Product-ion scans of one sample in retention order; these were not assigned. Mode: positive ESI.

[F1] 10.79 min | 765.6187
strong (>30%): 407.3120 381.2968
medium (5-30%): 408.3140 382.2992 409.3169 101.0712

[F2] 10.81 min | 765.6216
strong (>30%): 407.3119 381.2976
medium (5-30%): 408.3175 382.3044
weak (<5%): 101.0730 409.3174

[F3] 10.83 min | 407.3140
strong (>30%): 407.3138
medium (5-30%): 93.0359 195.0766 109.0996 405.2310 165.0060 166.9404 374.2300 161.0263 201.0250 260.9471 202.1683 364.2904 392.3521 339.2180 367.1823 203.0140 250.1559

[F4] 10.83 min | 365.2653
strong (>30%): 365.2674
medium (5-30%): 363.2520 341.2296 144.0711 180.1043 205.2001 308.0952 273.3411 199.1477 167.0217 273.2564 280.2662 234.0756 83.0855 173.1357 295.0793 323.1519 155.9892

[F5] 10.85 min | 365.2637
strong (>30%): 365.2675
medium (5-30%): 171.1806 158.9734 363.1830 193.0370 195.0735 164.0201 363.2982 222.0893 132.9925 149.0936 186.9905 202.0948 226.9325 358.2340 124.9932 341.9807 363.1519

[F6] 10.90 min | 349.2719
strong (>30%): 349.2690
medium (5-30%): 347.2555 81.0725 217.0770 203.0615 291.1245 312.6949
weak (<5%): 225.1799 291.2008 304.2337 236.9257 132.1015 347.2190 213.1518 219.0247 347.1250

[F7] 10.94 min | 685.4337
strong (>30%): 685.4336
weak (<5%): 665.5069 241.2097 552.3428 683.5234 318.0824 682.4685 170.9591 399.1980 613.6830 138.0531 375.3360 93.0683 563.4097 617.6835 313.2792 682.5646 264.2059

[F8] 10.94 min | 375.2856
strong (>30%): 375.2841
medium (5-30%): 373.2818 346.1163 248.1692 219.0289 367.2785 361.3259 133.1018 149.0601 215.0671 368.0667 98.1090 133.0291 355.2623 267.2641 135.0850

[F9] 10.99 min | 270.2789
strong (>30%): 270.2765
medium (5-30%): 156.1032 260.1419 186.0188 184.1020 207.1707 99.0828 191.9936 184.8835 208.0158 135.0031
weak (<5%): 80.9481 189.9954 95.0783 252.8979 230.1444 151.1484

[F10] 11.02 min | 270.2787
strong (>30%): 270.2773
medium (5-30%): 162.8312 118.0686 187.0790 210.1217 139.0728 175.9691 227.2504 188.1482 170.9761 191.9940 135.0053 255.1156
weak (<5%): 108.0421

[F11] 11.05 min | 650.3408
strong (>30%): 650.3419 366.1402 186.0752 204.0840
medium (5-30%): 264.2655 648.4428 126.0535 297.0092 367.1412 144.0678 278.9983 647.5137 507.5048 255.0022 264.0062 631.5032 281.9803 647.4214

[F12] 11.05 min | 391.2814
strong (>30%): 391.2820
medium (5-30%): 389.2393 156.0761 316.0942
weak (<5%): 329.3160 279.1505 149.0156 253.8730 195.0181 330.2471 375.3485 243.8929

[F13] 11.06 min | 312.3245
strong (>30%): 312.3198
medium (5-30%): 299.1909 303.1612 250.1491 156.0953 229.0542 99.0812 253.2464 256.1536 288.1473 304.9636 85.1007 128.9462 271.2773 247.2483 270.2744 271.2604 236.8643

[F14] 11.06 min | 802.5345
strong (>30%): 480.2776 126.0239 462.2643
medium (5-30%): 184.0726 481.2812 800.5182 355.2563 498.2853 305.2410 478.2646 496.2719 497.2751 353.2483 481.2137 148.0038 799.5625 297.0115 144.0674

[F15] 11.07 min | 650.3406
strong (>30%): 650.3406 366.1367
medium (5-30%): 264.2708 204.0863 186.0763 144.0660 648.4231 126.0540 278.9998 138.0538 236.9939 171.9639 419.0588 281.9937 648.8345
weak (<5%): 133.0916 518.4788 200.9726

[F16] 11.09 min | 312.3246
strong (>30%): 312.3243
medium (5-30%): 139.9867 229.0395 215.1303 121.1039 175.0340 281.9102 95.0850 210.0628 242.8459 141.0489 121.1631 279.2293 310.1317 239.9934 265.2481
weak (<5%): 149.1352

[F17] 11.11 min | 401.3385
strong (>30%): 401.3394
medium (5-30%): 311.2841 97.1020 346.1001 399.3182 166.1263 176.1216 192.1859 185.8875 310.9951 87.0294 297.3282 381.3697 217.1983 231.2096 116.0414 141.9867 248.0405

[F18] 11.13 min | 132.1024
strong (>30%): 86.0988 132.1038
medium (5-30%): 87.1021
weak (<5%): 88.0052 109.0170 87.0460 84.9415

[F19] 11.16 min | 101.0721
strong (>30%): 101.0721
medium (5-30%): 97.0188 88.0064
weak (<5%): 97.1331

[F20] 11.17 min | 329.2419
strong (>30%): 329.2456
medium (5-30%): 234.1217 311.2896 117.0726 240.2726 271.2781 327.2104 327.3705 121.0934 149.1362 230.8790 272.2518 163.9634 143.9884 211.0343 263.8960 133.0553 160.8751

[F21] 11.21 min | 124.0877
strong (>30%): 124.0877
weak (<5%): 115.9716 116.9742

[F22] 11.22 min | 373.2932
strong (>30%): 373.2981 371.7805
medium (5-30%): 191.0165 355.0924 233.0688 284.1389 208.0262 219.0375 161.1311 314.0927 314.1520 192.9974 251.1174 188.9994 355.2642 130.9601 218.0899 185.0009

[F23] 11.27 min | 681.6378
strong (>30%): 367.3177
medium (5-30%): 368.3213

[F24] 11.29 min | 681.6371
strong (>30%): 367.3176
medium (5-30%): 368.3204

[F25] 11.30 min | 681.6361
strong (>30%): 367.3177
medium (5-30%): 368.3210
weak (<5%): 367.2708

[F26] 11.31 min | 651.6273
strong (>30%): 337.3063
medium (5-30%): 649.5068 338.3083 184.0730 553.5392 274.8544 552.5359 649.4200 307.2600 543.4829 341.2425 648.4888
weak (<5%): 429.0520 317.2288 337.1906 127.0390

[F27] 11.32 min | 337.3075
strong (>30%): 337.3051
medium (5-30%): 298.3086 275.2762
weak (<5%): 291.0577 104.0632 181.1937 335.2011 95.0833 125.0210 101.0591 232.0239 157.1182 297.3117 299.3060 317.2076 236.0990 247.2330 272.1399

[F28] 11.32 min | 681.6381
strong (>30%): 367.3182
medium (5-30%): 368.3217
weak (<5%): 663.4658 664.4541

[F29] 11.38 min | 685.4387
strong (>30%): 685.4365 367.3180
medium (5-30%): 368.3237 369.3277
weak (<5%): 683.5175 368.2334 609.3971 682.4902 513.4837 164.9709

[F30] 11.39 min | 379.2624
strong (>30%): 379.2599 377.3036 377.2636
medium (5-30%): 337.3083 338.3096 203.0368 256.2375 314.8728 83.0592 336.0841 356.1288

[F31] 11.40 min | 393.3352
strong (>30%): 393.3346
medium (5-30%): 331.1612 159.1118 115.0732 391.3536 207.1035 367.1163
weak (<5%): 176.1344 167.1771 295.3151 316.1417 292.3239 357.3602 355.2603

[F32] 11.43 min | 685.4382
strong (>30%): 685.4372
medium (5-30%): 367.3218
weak (<5%): 368.3245 371.0936 682.5047 368.2920 441.2003 618.3405 428.7443 400.2568 182.1727 683.4205 665.4542 481.9724 406.2461 577.8537 492.3974 681.4951

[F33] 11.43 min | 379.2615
strong (>30%): 377.3035 377.2659
medium (5-30%): 207.0385 132.0040 301.1404 140.9868 140.0696 263.0815 251.0066 337.3134 350.1670 225.1620 151.0989 236.0116 258.9792
weak (<5%): 338.2922

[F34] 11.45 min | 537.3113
strong (>30%): 537.3105
medium (5-30%): 535.3981 519.3740 234.0854 282.2805 307.2625
weak (<5%): 226.0361 382.2125 264.2632 219.0320 206.1153 535.2477 379.2565 518.2421 127.1510 258.9191 256.2579 173.0302

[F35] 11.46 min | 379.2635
strong (>30%): 377.3009 379.2623 377.2643
medium (5-30%): 190.8935 377.2097 195.1204 172.0327 202.1199 346.9874 123.1173 179.1412 167.1387 367.2900 337.2262 193.1677 135.9652

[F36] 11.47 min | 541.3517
strong (>30%): 541.3486
medium (5-30%): 538.3233 234.0932 235.0897 539.3254 264.2666 539.2928 539.3699 236.0854 538.2858 485.2961 538.5455 247.1713 175.1513
weak (<5%): 188.0706 267.1716 485.6923 374.0918

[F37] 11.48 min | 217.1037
strong (>30%): 217.1037
medium (5-30%): 137.0830 189.1170 153.9392 134.9317 151.9368
weak (<5%): 123.0786

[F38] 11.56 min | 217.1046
strong (>30%): 217.1039
medium (5-30%): 135.9310 196.7662 204.1551 176.9542 153.9384 116.9700 177.9453

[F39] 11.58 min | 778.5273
strong (>30%): 480.2760 462.2704 126.0225
medium (5-30%): 481.2818 498.2842 337.2579 463.2687 184.0725 127.0222 462.2315 314.1406 693.9879 355.2638 177.1311 499.2917 208.0604 496.2782 185.0771

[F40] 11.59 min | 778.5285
strong (>30%): 480.2800 126.0233 462.2706
medium (5-30%): 481.2860 184.0736 355.2546 498.2879 337.2485 463.2758 159.1185 693.9880 482.2836 338.2579 776.5630 499.2879 208.0624 125.0957 778.5200

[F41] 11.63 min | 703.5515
strong (>30%): 184.0730 313.2712 429.3026
medium (5-30%): 701.5524 447.3136 667.5339 685.5453 703.5544 430.3102 668.5320 337.2507 338.2631 173.1351 239.2401 355.2630 215.1889 199.1453
weak (<5%): 106.8518

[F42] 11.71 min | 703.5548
strong (>30%): 184.0729
medium (5-30%): 429.3025 701.5581 313.2739 685.5458 668.5337 667.5400 542.5179 185.0783 157.1062 319.2388 701.4294 177.1256 314.2801 250.2642 337.2460 447.2998
weak (<5%): 525.5115

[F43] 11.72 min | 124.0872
strong (>30%): 124.0873
medium (5-30%): 124.0384 123.0911

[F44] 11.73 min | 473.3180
strong (>30%): 473.3127 361.1907 417.2531
medium (5-30%): 249.0639 362.1942 471.3641 326.2901 305.1294 251.0741 471.3096 419.2578 418.2548 265.0349 362.1398 455.8354 281.1078 417.2013 171.0137

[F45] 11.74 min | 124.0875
strong (>30%): 124.0868 124.0392
medium (5-30%): 123.0911
weak (<5%): 124.0095 122.8880 123.0546

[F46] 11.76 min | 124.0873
strong (>30%): 124.0871
weak (<5%): 84.0460

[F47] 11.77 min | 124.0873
strong (>30%): 124.0880
weak (<5%): 102.9617

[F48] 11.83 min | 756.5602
strong (>30%): 756.5596
medium (5-30%): 184.0713
weak (<5%): 125.0000 753.5127 203.0534 754.5609 610.4332 740.4604 754.0458 741.4158 227.1689 465.4385 367.0082 420.2705 592.8539 130.0552 204.0732 554.5101

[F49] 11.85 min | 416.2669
strong (>30%): 404.7567 395.7509 396.7551 405.7513 396.2590 406.2607 405.2523
medium (5-30%): 209.0728 407.7514 85.0306 187.0367 398.2620 207.0660 140.9859 167.0388 160.9775 197.0486 229.1213

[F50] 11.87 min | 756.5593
strong (>30%): 756.5600
medium (5-30%): 184.0740
weak (<5%): 502.3411 754.4103 121.0980 713.4878 355.1974 355.2664 464.2827 79.0584 451.3865 471.3798 711.9581 243.2157 501.3851 159.1227 313.0457 389.3789

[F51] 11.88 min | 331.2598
strong (>30%): 331.2567
medium (5-30%): 327.9112 240.2913 300.6942 329.1667 175.1120 311.2972 329.2300 123.0500 290.8500 80.9496 207.1215 185.9028
weak (<5%): 190.0916 288.8792 206.0042 240.2644

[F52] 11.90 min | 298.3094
strong (>30%): 298.3087
medium (5-30%): 184.8856 190.9054 252.8773 83.0895 251.1140
weak (<5%): 233.2202 276.9079 220.0758 233.8902

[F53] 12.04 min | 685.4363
strong (>30%): 184.0733 685.4371
weak (<5%): 185.0762

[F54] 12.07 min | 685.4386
strong (>30%): 184.0737 685.4347
medium (5-30%): 185.0716 125.0004 683.4410
weak (<5%): 319.2428

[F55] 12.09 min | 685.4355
strong (>30%): 184.0730 685.4383
medium (5-30%): 185.0762
weak (<5%): 125.0026

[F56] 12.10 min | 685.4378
strong (>30%): 685.4375 184.0723
medium (5-30%): 355.2625 683.5059
weak (<5%): 124.9983 364.2936

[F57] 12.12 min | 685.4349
strong (>30%): 685.4360 184.0731
medium (5-30%): 355.2669 124.9997 313.2772
weak (<5%): 373.2766 227.1452 331.1232

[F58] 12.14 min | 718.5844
strong (>30%): 556.5272 557.5341 184.0729
medium (5-30%): 538.5175 558.5396 282.2755 300.2916 318.3014 539.5246 337.2538 264.2692 313.2784
weak (<5%): 556.4601

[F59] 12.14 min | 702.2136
strong (>30%): 299.0630 355.0701 371.1012 223.0629 445.1218 359.0267 285.0126 225.0415 373.0892
medium (5-30%): 357.0689 297.0830 702.2096 266.9938 356.0714 699.5076 699.5579 268.9933 446.1273

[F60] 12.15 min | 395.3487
strong (>30%): 395.3503
medium (5-30%): 393.2350 364.2481 365.2225 375.8203 228.9488 312.8365 335.1371 177.1278 382.2463 393.3196 161.1332 211.1470 239.0798 367.1013 248.2413 161.1048 365.3216

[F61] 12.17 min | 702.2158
strong (>30%): 371.1000 445.1223 225.0424 355.0714 299.0593 285.0083 372.1021
medium (5-30%): 297.0843 373.0995 223.0598 429.0886 356.0692 446.1218 447.1215 281.0497 699.5137 184.0733 167.0542

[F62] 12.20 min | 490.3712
strong (>30%): 490.3716
medium (5-30%): 401.3197 487.3231 289.2020
weak (<5%): 185.1198 469.4296 241.1930 249.1650 488.3885 206.0608 294.1967 487.4287 96.9640 133.0996 216.9274 432.0662 175.1483 131.0846

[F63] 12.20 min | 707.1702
strong (>30%): 707.1659
medium (5-30%): 704.5151 225.0413 357.0721 226.0391 356.0648 447.1143 372.0995 184.0756 298.0523 373.1029 223.0676 374.0986 161.1319 703.5395 579.9897 446.1213 355.0664

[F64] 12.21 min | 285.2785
strong (>30%): 285.2764 257.2450 275.2557 262.8977
medium (5-30%): 263.8846 261.8870 281.9010 219.2092 103.0801 279.9021 121.1031 138.0525 140.0679 230.8704 265.8939 122.0893 109.0987 243.1328

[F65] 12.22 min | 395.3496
strong (>30%): 395.3501
medium (5-30%): 195.0139 393.7975 89.0602 90.9742 294.3391 336.1977 349.8548 135.0062 393.3317 208.1427 242.1596 261.0835 184.0788 198.9958 342.1306 207.0102 357.2842

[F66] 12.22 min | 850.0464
strong (>30%): 808.0000
medium (5-30%): 850.0560 809.0088 543.9660 563.9761 675.9864 641.1537 391.1737 496.3423 320.9431 807.8574 182.9720 245.9389 655.9635 462.2701 299.9258 845.5417 557.5408

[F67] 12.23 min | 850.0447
strong (>30%): 808.0065 850.0381
medium (5-30%): 809.0025 339.9385 675.9751 655.9890 509.4276 184.0768 664.3491 228.9241 344.3379 585.9567 578.5281 245.9406 363.6823 543.9520 764.9608 501.0354

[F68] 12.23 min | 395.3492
strong (>30%): 395.3520
medium (5-30%): 373.2568 133.0168 331.1136 81.0724 330.0181 382.2338 383.2140 95.0826 393.2940 173.0132 259.0085 309.3002

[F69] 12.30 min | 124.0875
strong (>30%): 124.0874
weak (<5%): 97.0786 80.0522 115.9670

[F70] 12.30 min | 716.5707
strong (>30%): 264.2686 698.5560 536.5039
medium (5-30%): 699.5613 518.4937 265.2716 537.5050 252.2658 282.2780 506.4894 519.4926 184.0724 554.5154 538.5225 556.5258
weak (<5%): 700.5512 266.2752

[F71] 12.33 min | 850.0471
strong (>30%): 807.9954
medium (5-30%): 850.0464 184.0732 809.0063 675.9735 543.9703 810.0031 451.9504
weak (<5%): 563.9545 655.9668 471.9619 246.9214

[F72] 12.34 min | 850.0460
strong (>30%): 808.0012 850.0536 184.0731
medium (5-30%): 809.0104 675.9820 655.9698 543.9655 245.9386
weak (<5%): 193.9969 236.9618 319.9404 431.9502 834.3018 847.4913

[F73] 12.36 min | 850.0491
strong (>30%): 807.9997 850.0554 184.0739
medium (5-30%): 809.0110 675.9836 845.5607 693.4838
weak (<5%): 351.3072 465.2362 635.9623 206.9849

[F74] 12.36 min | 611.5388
strong (>30%): 611.5392 115.0881
medium (5-30%): 369.3069 351.2967 370.3154 116.0756 369.3503 609.4901 609.3783 352.2825 256.9560 387.3203 279.2277 355.0695 383.3331 426.4051 357.3291 356.0784

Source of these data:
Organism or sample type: Mus musculus
Instrument: maXis
Preparation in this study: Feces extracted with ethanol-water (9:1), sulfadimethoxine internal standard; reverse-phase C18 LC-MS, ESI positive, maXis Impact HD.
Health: SI, NASH, obese
Time: 11 months
Material: feces
Extract: ethanol-water (9:1)
Treatment: high-fat diet
Antibiotics: none
Method: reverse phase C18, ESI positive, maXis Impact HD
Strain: C57Bl/6
Project: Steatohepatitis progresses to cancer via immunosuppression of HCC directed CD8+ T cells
